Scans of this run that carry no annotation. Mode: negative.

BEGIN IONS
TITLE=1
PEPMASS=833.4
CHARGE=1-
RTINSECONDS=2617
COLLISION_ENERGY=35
462.9 5
553.2 5
590.0 22
590.6 5
592.0 9
598.7 4
599.4 100
600.3 45
611.8 7
639.1 4
652.1 6
671.3 5
686.1 12
731.0 8
747.7 4
764.3 9
786.9 8
813.6 6
END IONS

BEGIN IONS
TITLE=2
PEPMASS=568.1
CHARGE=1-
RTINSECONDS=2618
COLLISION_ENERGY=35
207.1 15
304.1 16
322.9 2
347.8 100
484.2 2
498.9 3
500.0 6
500.9 4
510.8 3
520.9 3
522.1 4
523.0 2
END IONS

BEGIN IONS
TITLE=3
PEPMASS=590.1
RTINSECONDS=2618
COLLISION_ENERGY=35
206.9 87
208.0 9
304.0 91
305.2 12
448.3 9
448.9 100
449.8 28
462.8 10
520.0 9
520.8 16
522.9 78
531.9 75
533.0 23
543.6 8
545.9 20
565.1 10
567.2 7
570.7 10
END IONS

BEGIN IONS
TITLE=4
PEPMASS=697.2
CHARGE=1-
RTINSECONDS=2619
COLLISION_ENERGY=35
207.1 23
304.1 34
347.8 100
531.4 10
537.9 52
575.1 22
580.1 13
582.1 11
593.0 73
594.1 28
599.4 70
600.4 42
601.5 14
619.0 53
639.9 11
640.8 42
650.2 15
652.9 58
END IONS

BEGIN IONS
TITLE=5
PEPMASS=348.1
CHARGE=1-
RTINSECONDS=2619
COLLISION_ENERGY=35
206.9 100
208.0 12
290.8 28
292.8 3
304.0 98
305.0 19
END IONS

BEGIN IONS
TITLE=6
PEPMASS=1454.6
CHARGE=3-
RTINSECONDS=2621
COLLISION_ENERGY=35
1401.5 28
1411.4 23
1412.6 33
1413.5 32
1416.0 44
1416.9 41
1418.0 35
1419.2 43
1421.1 24
1422.0 38
1423.0 64
1426.6 52
1427.6 69
1428.4 59
1429.3 51
1433.1 56
1434.2 100
1437.6 43
END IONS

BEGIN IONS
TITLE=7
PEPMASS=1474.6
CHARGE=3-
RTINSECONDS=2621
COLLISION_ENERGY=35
1379.6 37
1384.6 40
1390.7 78
1394.5 44
1411.9 50
1435.0 39
1435.9 59
1440.9 52
1441.7 55
1442.5 37
1445.2 44
1446.1 89
1447.0 61
1447.8 65
1450.9 54
1451.9 50
1452.7 80
1453.6 100
END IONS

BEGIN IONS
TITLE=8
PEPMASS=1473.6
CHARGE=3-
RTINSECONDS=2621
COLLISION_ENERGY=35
1390.1 65
1391.0 36
1412.1 33
1432.1 45
1434.2 34
1435.2 74
1436.0 34
1437.7 43
1441.0 47
1441.7 44
1442.5 51
1445.1 52
1445.9 46
1446.6 86
1447.7 53
1451.4 57
1452.5 100
1453.8 43
END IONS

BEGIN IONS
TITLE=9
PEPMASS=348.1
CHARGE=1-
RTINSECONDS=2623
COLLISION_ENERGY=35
207.0 93
208.1 4
278.9 2
290.8 19
304.0 100
305.1 5
END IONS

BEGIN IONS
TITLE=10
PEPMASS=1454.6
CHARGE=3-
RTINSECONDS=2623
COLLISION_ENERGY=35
1401.8 20
1405.6 25
1412.8 30
1416.1 47
1416.9 33
1417.8 33
1418.7 32
1419.6 21
1421.3 27
1422.4 68
1423.3 48
1426.5 50
1427.4 100
1428.5 55
1432.0 27
1432.8 45
1433.7 73
1434.5 68
END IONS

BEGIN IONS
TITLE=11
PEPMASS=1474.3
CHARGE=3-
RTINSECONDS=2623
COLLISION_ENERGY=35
1383.9 33
1390.1 70
1394.2 46
1400.7 33
1423.9 32
1431.9 37
1434.9 38
1435.9 58
1437.9 29
1440.8 50
1441.5 38
1442.3 39
1445.9 72
1446.8 100
1448.1 39
1451.8 49
1452.6 80
1453.4 85
END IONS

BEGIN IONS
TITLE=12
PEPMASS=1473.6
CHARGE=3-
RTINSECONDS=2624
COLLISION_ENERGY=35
1390.0 45
1391.0 41
1400.2 51
1431.8 45
1435.2 90
1436.2 49
1437.2 32
1441.0 53
1441.8 71
1442.7 41
1445.7 81
1446.6 76
1447.6 71
1451.6 32
1452.5 77
1453.3 100
1454.0 40
1456.6 53
END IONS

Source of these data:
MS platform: Thermo Scientific LTQ FT
